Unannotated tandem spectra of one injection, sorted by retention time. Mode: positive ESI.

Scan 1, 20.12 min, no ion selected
peakList <- data.frame(Mz = c(529.4000, 718.7000, 732.4000, 733.0000, 733.9000, 746.8000, 759.4000, 760.8000, 761.8000, 774.9000, 786.9000, 787.8000, 788.7000, 790.0000, 816.0000, 816.6000, 846.7000, 873.0000, 873.9000, 899.1000),
  relInt = c(22, 37, 27, 22, 38, 24, 24, 86, 43, 29, 100, 56, 61, 36, 24, 30, 28, 49, 41, 30))

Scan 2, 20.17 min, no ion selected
peakList <- data.frame(Mz = c(529.4000, 732.6000, 733.9000, 754.9000, 758.9000, 760.6000, 761.0000, 762.0000, 786.9000, 787.9000, 788.9000, 789.9000, 815.9000, 816.6000, 817.1000, 844.0000, 846.7000, 872.8000, 873.9000, 899.0000),
  relInt = c(32, 36, 32, 34, 27, 62, 64, 44, 65, 33, 43, 41, 27, 31, 38, 27, 36, 100, 41, 40))

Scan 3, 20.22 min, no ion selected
peakList <- data.frame(Mz = c(706.6000, 732.6000, 733.1000, 744.7000, 753.6000, 758.6000, 760.6000, 761.6000, 786.9000, 787.7000, 788.8000, 789.8000, 815.8000, 817.0000, 817.7000, 846.6000, 872.7000, 873.9000, 899.1000, 901.0000),
  relInt = c(18, 35, 15, 18, 28, 23, 100, 36, 53, 27, 57, 23, 34, 22, 18, 19, 37, 19, 42, 27))

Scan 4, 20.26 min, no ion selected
peakList <- data.frame(Mz = c(732.4000, 732.9000, 733.8000, 734.7000, 753.7000, 758.9000, 760.6000, 773.1000, 786.6000, 787.7000, 788.8000, 813.6000, 814.7000, 815.8000, 845.0000, 873.0000, 899.1000, 901.0000, 926.8000, 982.9000),
  relInt = c(31, 34, 32, 42, 39, 41, 62, 28, 100, 32, 55, 38, 28, 44, 23, 55, 31, 29, 33, 24))

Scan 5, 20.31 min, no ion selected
peakList <- data.frame(Mz = c(732.9000, 738.8000, 746.6000, 759.5000, 761.8000, 784.8000, 786.7000, 788.0000, 788.9000, 790.1000, 813.6000, 815.7000, 845.0000, 872.9000, 873.6000, 899.0000, 900.0000, 900.9000, 926.9000, 927.7000),
  relInt = c(44, 38, 30, 48, 58, 34, 39, 39, 65, 41, 40, 100, 36, 65, 39, 36, 41, 46, 49, 32))

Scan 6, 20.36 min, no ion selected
peakList <- data.frame(Mz = c(732.9000, 760.3000, 760.8000, 761.9000, 786.6000, 787.7000, 788.8000, 790.0000, 815.9000, 817.0000, 818.0000, 844.7000, 872.9000, 898.8000, 901.2000, 902.1000, 926.5000, 927.1000, 928.1000, 929.0000),
  relInt = c(55, 57, 100, 44, 48, 50, 44, 45, 90, 62, 38, 37, 57, 73, 56, 47, 87, 78, 60, 41))

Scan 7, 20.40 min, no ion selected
peakList <- data.frame(Mz = c(753.9000, 760.7000, 761.9000, 787.0000, 787.6000, 788.8000, 814.7000, 816.0000, 816.8000, 872.7000, 873.4000, 898.9000, 900.0000, 901.1000, 901.7000, 902.1000, 926.6000, 927.2000, 928.2000, 983.2000),
  relInt = c(25, 100, 33, 58, 39, 55, 25, 84, 28, 41, 37, 66, 31, 69, 48, 46, 52, 61, 63, 29))

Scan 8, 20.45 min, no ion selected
peakList <- data.frame(Mz = c(734.9000, 753.9000, 760.4000, 760.9000, 761.3000, 774.6000, 786.8000, 788.6000, 789.0000, 813.5000, 815.8000, 872.8000, 874.1000, 898.7000, 899.3000, 900.9000, 901.9000, 927.0000, 928.1000, 953.3000),
  relInt = c(16, 22, 59, 34, 22, 19, 20, 36, 47, 21, 29, 27, 20, 26, 20, 100, 29, 77, 35, 16))

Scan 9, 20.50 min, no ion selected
peakList <- data.frame(Mz = c(734.8000, 747.0000, 760.7000, 761.3000, 761.8000, 787.1000, 787.8000, 788.8000, 815.6000, 872.8000, 899.0000, 900.0000, 900.8000, 901.4000, 902.1000, 926.8000, 927.7000, 928.2000, 952.7000, 953.3000),
  relInt = c(18, 30, 100, 24, 24, 22, 27, 35, 19, 33, 46, 22, 91, 29, 44, 80, 30, 25, 26, 22))

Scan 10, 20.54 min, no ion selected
peakList <- data.frame(Mz = c(732.8000, 747.0000, 753.7000, 758.5000, 759.9000, 760.8000, 762.1000, 786.6000, 787.8000, 788.7000, 815.1000, 815.6000, 844.0000, 873.5000, 898.7000, 901.2000, 902.1000, 903.0000, 926.7000, 928.2000),
  relInt = c(26, 19, 16, 25, 11, 100, 23, 18, 14, 45, 16, 12, 12, 13, 16, 30, 41, 15, 17, 15))

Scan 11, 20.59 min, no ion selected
peakList <- data.frame(Mz = c(732.7000, 734.1000, 758.6000, 760.5000, 760.9000, 762.1000, 786.6000, 787.6000, 788.7000, 814.1000, 815.0000, 843.1000, 872.9000, 876.1000, 901.1000, 902.0000, 902.9000, 927.1000, 928.1000, 928.9000),
  relInt = c(31, 32, 37, 64, 87, 40, 70, 34, 100, 50, 40, 28, 31, 32, 73, 57, 34, 75, 31, 27))

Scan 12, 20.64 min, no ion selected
peakList <- data.frame(Mz = c(759.0000, 760.8000, 786.9000, 787.7000, 788.4000, 788.9000, 790.1000, 814.0000, 816.1000, 817.0000, 818.0000, 872.9000, 874.9000, 876.1000, 898.7000, 901.0000, 902.0000, 926.7000, 928.0000, 928.9000),
  relInt = c(25, 100, 47, 41, 23, 50, 25, 39, 25, 33, 25, 26, 24, 27, 24, 67, 52, 74, 79, 25))

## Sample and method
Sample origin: Homo sapiens
Preparation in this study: Folch lipid extraction of cell pellets with EquiSPLASH and ceramide internal standards; LC-MS/MS on Agilent 6490 QQQ with precursor and neutral loss scans (MS+, MS-, NL87, NL141, P184, P241-P369, P264).
Strain: hMEC FL2
Method: P184 scan
Material: mammary epithelial stem-like cells
Data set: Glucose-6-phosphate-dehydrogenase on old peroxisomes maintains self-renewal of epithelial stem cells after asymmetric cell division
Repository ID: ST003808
